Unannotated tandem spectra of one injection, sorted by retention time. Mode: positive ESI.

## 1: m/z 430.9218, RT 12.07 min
[137.103]=12
[139.077]=11
[147.042]=11
[158.963]=100
[160.981]=11
[179.068]=12
[189.995]=12
[203.111]=12
[226.952]=26
[263.211]=16
[316.173]=12
[345.270]=12
[345.284]=12
[361.234]=11
[363.258]=11
[371.226]=12
[375.324]=18
[411.281]=11
[413.261]=12
[415.276]=13
[429.223]=13
[429.289]=13

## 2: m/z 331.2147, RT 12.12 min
[78.003]=16
[128.932]=16
[150.105]=24
[189.116]=20
[201.116]=25
[210.128]=22
[247.119]=17
[252.757]=23
[262.107]=23
[271.105]=24
[273.154]=29
[274.030]=21
[304.258]=17
[311.266]=14
[329.092]=14
[329.188]=38
[331.210]=100

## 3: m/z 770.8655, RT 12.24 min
[123.103]=10
[226.950]=100
[238.132]=10
[307.087]=10
[317.214]=10
[319.195]=11
[349.257]=10
[362.924]=71
[363.927]=17
[363.953]=11
[407.242]=10
[430.912]=30
[431.275]=12
[498.889]=13
[500.900]=11
[522.604]=14
[701.537]=11
[712.354]=11
[766.200]=15
[767.485]=11
[767.677]=18
[768.691]=14

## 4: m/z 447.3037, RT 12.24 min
[123.044]=30
[125.097]=28
[149.136]=29
[175.043]=34
[178.996]=30
[180.983]=31
[188.987]=31
[191.168]=32
[247.172]=29
[261.141]=47
[275.197]=32
[289.141]=31
[303.121]=34
[319.183]=29
[335.259]=51
[399.237]=57
[431.274]=34
[444.364]=29
[445.248]=61
[445.284]=52
[445.324]=100
[445.359]=71

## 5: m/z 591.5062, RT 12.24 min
[111.079]=35
[154.173]=47
[175.030]=34
[224.252]=43
[225.111]=34
[226.956]=51
[243.050]=37
[251.132]=39
[258.283]=34
[310.354]=34
[326.699]=39
[335.306]=32
[367.251]=32
[375.301]=36
[421.253]=31
[492.543]=33
[494.294]=34
[558.819]=34
[588.467]=34
[588.780]=39
[589.416]=55
[589.487]=100

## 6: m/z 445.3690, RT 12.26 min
[105.071]=59
[109.101]=100
[110.106]=60
[127.115]=61
[137.127]=83
[173.139]=53
[191.072]=64
[229.197]=57
[319.152]=62
[333.275]=74
[344.775]=65
[357.127]=55
[359.315]=65
[385.228]=60
[385.307]=68
[387.216]=57
[387.241]=74
[387.286]=98
[399.234]=82
[443.250]=64
[443.317]=99
[443.351]=93

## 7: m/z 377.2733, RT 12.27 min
[123.086]=55
[223.091]=38
[235.131]=45
[245.067]=40
[248.171]=40
[249.182]=67
[259.157]=32
[263.087]=39
[269.152]=50
[275.167]=33
[289.259]=48
[317.172]=36
[317.207]=100
[319.142]=38
[319.184]=42
[321.168]=36
[360.255]=37
[361.225]=48
[375.232]=43
[375.263]=89
[375.320]=39
[377.275]=99

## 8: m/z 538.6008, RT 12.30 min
[159.017]=26
[207.141]=21
[219.187]=22
[254.282]=35
[256.265]=35
[257.271]=48
[282.316]=65
[283.324]=22
[284.294]=57
[286.307]=46
[463.268]=24
[481.308]=20
[483.534]=24
[492.545]=24
[496.260]=25
[520.582]=26
[521.586]=32
[522.586]=25
[532.593]=20
[535.385]=26
[536.500]=36
[536.572]=100

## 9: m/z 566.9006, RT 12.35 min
[125.146]=8
[158.964]=46
[173.136]=8
[179.071]=9
[179.105]=8
[226.952]=100
[228.959]=9
[237.116]=8
[254.282]=15
[254.302]=9
[279.130]=9
[282.315]=33
[283.318]=18
[284.296]=17
[415.314]=9
[421.282]=9
[466.537]=12
[520.587]=10
[555.774]=9
[563.373]=16
[564.381]=30
[565.359]=20

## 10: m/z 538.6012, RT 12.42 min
[98.095]=16
[100.090]=24
[193.085]=16
[254.288]=29
[256.264]=24
[270.316]=16
[282.314]=66
[284.295]=43
[285.297]=26
[286.312]=39
[297.128]=16
[299.173]=19
[308.229]=16
[368.205]=17
[493.564]=16
[504.308]=16
[520.571]=28
[521.579]=23
[535.336]=19
[535.553]=15
[536.574]=100
[536.726]=16

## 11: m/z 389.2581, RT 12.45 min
[96.091]=40
[165.087]=39
[166.084]=48
[177.092]=41
[178.988]=75
[188.981]=41
[193.849]=46
[216.093]=41
[223.136]=43
[229.854]=44
[233.170]=44
[245.111]=40
[277.125]=45
[321.135]=43
[327.231]=44
[331.189]=41
[369.225]=40
[370.366]=47
[387.019]=45
[387.199]=58
[387.236]=100
[387.286]=64

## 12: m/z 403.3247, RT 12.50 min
[114.091]=36
[123.042]=32
[132.077]=33
[132.107]=39
[135.153]=46
[165.091]=68
[179.071]=40
[235.096]=32
[275.122]=36
[277.145]=36
[285.280]=33
[303.233]=32
[318.241]=33
[334.178]=37
[336.157]=33
[345.241]=69
[385.226]=34
[400.396]=33
[401.185]=33
[401.237]=37
[401.283]=100
[401.353]=37

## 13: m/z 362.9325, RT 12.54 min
[90.976]=17
[123.047]=10
[158.964]=49
[205.085]=12
[207.142]=10
[209.080]=11
[211.099]=10
[226.954]=13
[233.116]=26
[235.145]=11
[240.275]=10
[249.082]=11
[249.184]=15
[262.266]=14
[273.158]=10
[295.157]=10
[303.118]=10
[319.147]=11
[345.223]=10
[361.193]=15
[361.217]=23
[361.272]=100

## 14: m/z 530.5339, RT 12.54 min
[123.040]=78
[149.096]=45
[153.063]=87
[157.094]=45
[158.963]=75
[223.104]=45
[301.102]=45
[320.229]=45
[375.241]=87
[375.293]=57
[417.391]=47
[419.350]=45
[429.337]=49
[471.372]=47
[474.341]=46
[514.341]=61
[515.343]=45
[527.351]=68
[527.413]=45
[528.447]=58
[528.553]=63
[530.527]=100

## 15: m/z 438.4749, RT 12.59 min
[149.096]=24
[149.134]=21
[153.056]=24
[164.924]=24
[165.060]=26
[175.955]=27
[186.186]=100
[187.187]=43
[209.083]=20
[237.181]=21
[242.260]=22
[277.173]=21
[283.112]=23
[286.346]=23
[301.176]=22
[321.208]=24
[336.168]=24
[349.180]=21
[359.347]=26
[364.203]=31
[377.329]=29
[435.316]=21

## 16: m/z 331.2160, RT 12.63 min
[119.087]=16
[123.079]=11
[129.093]=11
[137.099]=13
[156.072]=10
[193.086]=13
[208.812]=3
[219.135]=5
[221.114]=9
[231.060]=7
[261.149]=9
[263.085]=12
[263.127]=12
[289.152]=10
[301.125]=13
[301.208]=12
[316.213]=11
[329.193]=19
[331.211]=100

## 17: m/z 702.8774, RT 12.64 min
[157.123]=9
[169.078]=10
[219.035]=10
[226.953]=100
[227.955]=12
[294.936]=15
[317.180]=8
[321.223]=8
[347.249]=8
[361.232]=8
[362.925]=38
[373.311]=8
[388.255]=8
[417.261]=8
[430.915]=14
[500.897]=9
[517.315]=8
[613.531]=8
[667.420]=10
[699.607]=9
[699.963]=9
[700.636]=16

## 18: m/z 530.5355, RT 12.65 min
[158.964]=95
[191.026]=59
[226.954]=76
[237.109]=77
[239.166]=58
[251.126]=85
[263.088]=49
[295.151]=54
[319.207]=52
[321.244]=53
[326.168]=57
[327.117]=50
[329.136]=75
[349.128]=50
[363.243]=57
[471.362]=72
[472.279]=50
[473.201]=70
[473.400]=50
[513.406]=87
[527.434]=100
[528.376]=70

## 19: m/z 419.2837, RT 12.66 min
[112.049]=47
[123.042]=52
[125.099]=54
[127.034]=45
[157.033]=59
[158.968]=46
[174.110]=47
[278.148]=60
[293.134]=81
[307.196]=75
[323.152]=49
[329.143]=49
[329.169]=49
[353.178]=52
[359.215]=60
[359.282]=49
[371.250]=54
[373.265]=47
[403.196]=55
[417.251]=81
[417.294]=100
[417.338]=97

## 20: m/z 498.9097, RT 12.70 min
[121.089]=9
[158.964]=100
[178.156]=9
[195.102]=14
[226.952]=98
[228.956]=10
[229.077]=9
[231.097]=10
[241.155]=9
[245.090]=10
[254.283]=45
[268.302]=10
[286.020]=10
[294.176]=10
[327.146]=10
[495.570]=34
[495.818]=9
[496.330]=17
[496.543]=31
[496.836]=10
[497.331]=14
[497.349]=20

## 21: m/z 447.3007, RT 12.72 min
[97.107]=33
[107.968]=50
[109.106]=35
[123.049]=36
[223.092]=35
[263.166]=38
[273.178]=32
[274.179]=32
[279.161]=50
[334.335]=36
[363.392]=38
[389.189]=32
[389.309]=46
[401.249]=32
[404.281]=33
[430.310]=38
[444.324]=38
[444.525]=33
[445.246]=76
[445.294]=77
[445.327]=100
[445.367]=56

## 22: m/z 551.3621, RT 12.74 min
[226.952]=34
[254.281]=30
[255.288]=42
[282.313]=61
[295.150]=27
[402.977]=26
[406.368]=27
[432.762]=27
[465.528]=32
[481.261]=26
[487.373]=27
[488.419]=28
[492.551]=100
[493.545]=29
[508.540]=69
[509.567]=35
[548.015]=34
[548.354]=73
[548.532]=35
[549.218]=26
[549.328]=51
[549.368]=71

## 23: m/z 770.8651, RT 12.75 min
[158.964]=15
[204.074]=10
[226.952]=100
[241.075]=12
[294.941]=20
[294.979]=13
[353.078]=13
[362.930]=60
[389.201]=10
[391.171]=10
[411.177]=10
[430.918]=29
[446.365]=10
[471.234]=10
[498.894]=11
[703.434]=10
[723.946]=10
[767.571]=14
[767.621]=12
[767.690]=21
[768.628]=11
[768.850]=10

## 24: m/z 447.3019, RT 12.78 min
[135.078]=24
[153.149]=23
[158.966]=33
[189.085]=29
[190.981]=39
[194.096]=24
[195.110]=34
[201.099]=29
[247.056]=26
[273.169]=31
[305.252]=25
[319.200]=26
[341.214]=24
[359.287]=45
[375.204]=27
[385.322]=26
[389.292]=25
[400.243]=29
[445.275]=74
[445.327]=97
[445.362]=100
[445.397]=27

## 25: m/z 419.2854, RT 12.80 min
[123.079]=36
[137.038]=52
[175.038]=52
[191.149]=46
[253.140]=38
[263.130]=52
[265.129]=45
[274.231]=43
[281.112]=48
[293.176]=36
[320.049]=37
[321.190]=42
[331.258]=45
[331.287]=41
[341.265]=36
[350.277]=41
[361.232]=39
[400.339]=44
[401.339]=42
[403.223]=38
[417.254]=100
[417.296]=73

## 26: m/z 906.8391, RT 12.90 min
[155.106]=28
[158.967]=46
[226.950]=84
[227.948]=27
[294.936]=27
[297.012]=27
[331.157]=28
[361.284]=30
[362.928]=100
[364.921]=29
[371.156]=29
[402.337]=27
[430.917]=85
[438.466]=69
[451.170]=27
[498.901]=71
[500.909]=33
[522.586]=40
[566.325]=30
[566.893]=65
[567.891]=31
[616.932]=28

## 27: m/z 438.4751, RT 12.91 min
[62.962]=19
[97.101]=13
[117.033]=13
[135.120]=16
[158.153]=17
[163.071]=13
[183.196]=16
[186.185]=100
[187.190]=28
[200.200]=15
[214.213]=74
[215.224]=13
[249.113]=13
[253.141]=20
[258.277]=13
[281.099]=14
[301.101]=15
[321.130]=14
[390.304]=13
[423.827]=17
[434.693]=14
[436.286]=17

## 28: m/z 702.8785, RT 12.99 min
[158.965]=14
[163.076]=7
[225.103]=9
[226.952]=100
[227.952]=14
[265.155]=8
[267.129]=14
[294.936]=13
[309.996]=8
[362.928]=25
[376.331]=8
[405.185]=8
[426.889]=8
[430.911]=16
[491.268]=8
[503.878]=8
[632.482]=8
[699.521]=8
[699.632]=9
[700.493]=10
[700.532]=8
[700.620]=8

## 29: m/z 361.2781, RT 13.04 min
[137.059]=20
[155.107]=25
[158.965]=100
[189.990]=16
[193.081]=23
[210.839]=29
[226.954]=24
[231.088]=20
[239.837]=18
[255.159]=19
[276.127]=20
[287.135]=23
[289.118]=21
[295.156]=17
[299.150]=28
[301.167]=20
[305.201]=18
[306.165]=20
[313.219]=17
[341.355]=21
[343.188]=24
[359.199]=20

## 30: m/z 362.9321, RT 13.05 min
[90.979]=19
[158.965]=100
[165.131]=13
[167.068]=11
[180.986]=11
[193.082]=12
[226.953]=31
[234.196]=11
[244.872]=14
[250.958]=12
[271.149]=13
[275.152]=14
[277.083]=13
[291.159]=13
[307.350]=15
[322.161]=13
[324.169]=12
[345.190]=12
[361.153]=24
[361.196]=28
[361.234]=62
[361.269]=48

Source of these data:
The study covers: Acropora, Porites
Instrument: maXis
Sample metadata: method: maXis qTOF positive mode; setting: Vostok island; transect sample: A; material: coral or algae tissue disc; extract: 70% methanol
Project: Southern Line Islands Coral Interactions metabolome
